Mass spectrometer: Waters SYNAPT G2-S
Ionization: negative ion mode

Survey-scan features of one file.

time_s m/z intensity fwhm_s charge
815 186.855 5.0e2 10 -
815 208.896 3.7e2 7 -
817 182.920 5.4e2 10 -
817 276.893 4.2e2 12 -
817 240.909 4.1e2 11 -
818 320.883 1.1e3 13 -
818 282.851 3.9e2 25 -
818 408.815 2.7e2 7 -
819 166.909 3.1e2 17 -
819 412.977 3.1e2 20 -
820 146.938 1.5e3 15 -
820 294.828 3.4e2 13 -
820 184.965 3.2e2 10 -
822 102.948 1.1e3 12 -
822 194.904 8.9e2 14 -
822 150.914 6.2e2 14 -
822 186.929 2.7e2 15 -
822 554.715 2.5e2 9 -
822 424.781 2.5e2 10 -
822 303.858 2.3e2 18 -
823 298.823 9.0e2 10 -
823 336.855 8.1e2 13 -
823 230.976 5.6e2 12 -
823 263.864 4.2e2 14 -
823 307.852 3.1e2 16 -
823 466.812 2.7e2 13 -
823 180.972 2.2e2 28 -
824 190.927 1.9e3 13 1
824 342.812 1.5e3 15 -
824 228.978 9.7e2 22 -
824 262.856 5.2e2 10 -
824 278.851 3.2e2 9 -
824 228.954 3.0e2 14 -
824 194.888 2.5e2 21 -
824 340.816 2.2e2 17 -
825 264.869 5.1e2 15 -
825 272.827 3.4e2 10 -
825 562.681 3.1e2 17 -
825 220.881 2.4e2 19 -
825 218.867 2.1e2 18 -
826 152.894 4.3e3 21 -
826 326.839 6.6e2 16 -
826 414.744 2.6e2 13 -
826 197.883 2.3e2 7 -
827 416.752 6.3e2 15 -
827 410.798 3.2e2 13 -
827 494.695 2.5e2 11 -
827 193.884 2.2e2 16 -
828 196.884 2.8e3 24 -
828 631.178 2.8e2 8 -
829 332.796 5.2e2 29 -
829 264.871 4.5e2 12 -
829 234.910 3.9e2 14 -
829 340.835 3.5e2 4 -
829 346.789 3.1e2 15 -
829 343.811 3.1e2 5 -
829 198.881 2.2e2 23 -
829 341.816 2.2e2 9 -
830 145.930 7.1e2 18 -
830 150.899 3.2e2 21 -
831 168.889 2.6e3 23 -
831 348.768 8.1e2 16 -
831 320.773 2.6e2 6 -
831 418.755 2.2e2 5 -
832 154.892 5.1e2 20 -
832 153.894 3.0e2 12 -
832 406.738 2.2e2 10 -
832 243.842 2.2e2 13 -
834 248.845 2.6e3 30 -
834 400.729 4.2e2 18 -
834 422.711 3.4e2 13 -
834 101.941 2.9e2 12 -
834 338.812 2.1e2 25 -
835 170.889 4.0e2 28 -
836 270.826 2.6e3 35 1
836 367.782 4.6e2 9 -
837 241.880 8.3e2 26 -
837 235.925 3.0e2 25 -
837 344.813 2.7e2 28 -
837 365.802 2.3e2 9 -
838 368.791 9.5e2 48 -
838 348.808 4.7e2 26 -
838 151.887 3.3e2 8 -
838 274.822 2.7e2 14 -
839 250.843 5.7e2 21 -
839 286.800 3.4e2 21 -
839 268.832 2.1e2 12 -
840 133.930 2.4e2 16 -
840 400.780 2.3e2 7 -
841 488.739 2.6e2 57 -
843 243.842 2.3e2 7 -
843 347.812 2.3e2 19 -
844 197.891 4.5e2 25 -
846 152.917 4.7e2 56 -
847 466.759 3.6e2 16 -
847 271.831 2.9e2 9 -
848 384.756 3.2e2 30 -
849 456.799 2.1e2 16 -
850 488.736 3.6e2 12 -
850 248.895 2.6e2 20 -
850 365.803 2.4e2 14 -
851 245.842 3.9e2 10 -
852 346.810 1.9e3 39 -
852 345.802 9.6e2 33 -
853 519.668 2.6e2 20 -
853 179.881 2.5e2 8 -
853 374.804 2.4e2 21 -
854 249.833 4.8e2 32 -
854 520.674 2.3e2 12 -
858 390.773 3.3e2 30 -
858 186.928 3.1e2 10 -
859 466.755 3.0e2 35 -
860 367.784 1.1e3 18 -
861 358.837 3.1e2 11 -
861 274.820 2.2e2 13 -
862 271.836 2.5e2 6 -
864 315.823 5.0e2 50 -
866 332.832 3.5e2 11 -
869 443.768 2.3e2 10 -
870 167.881 3.2e2 12 -
871 241.881 4.7e2 8 -
871 503.695 2.5e2 36 -
875 358.837 2.8e2 6 -
876 218.884 2.3e2 6 -
883 374.803 3.3e2 4 -
883 167.881 3.1e2 17 -
883 347.805 2.5e2 10 -
889 245.858 3.7e2 12 -
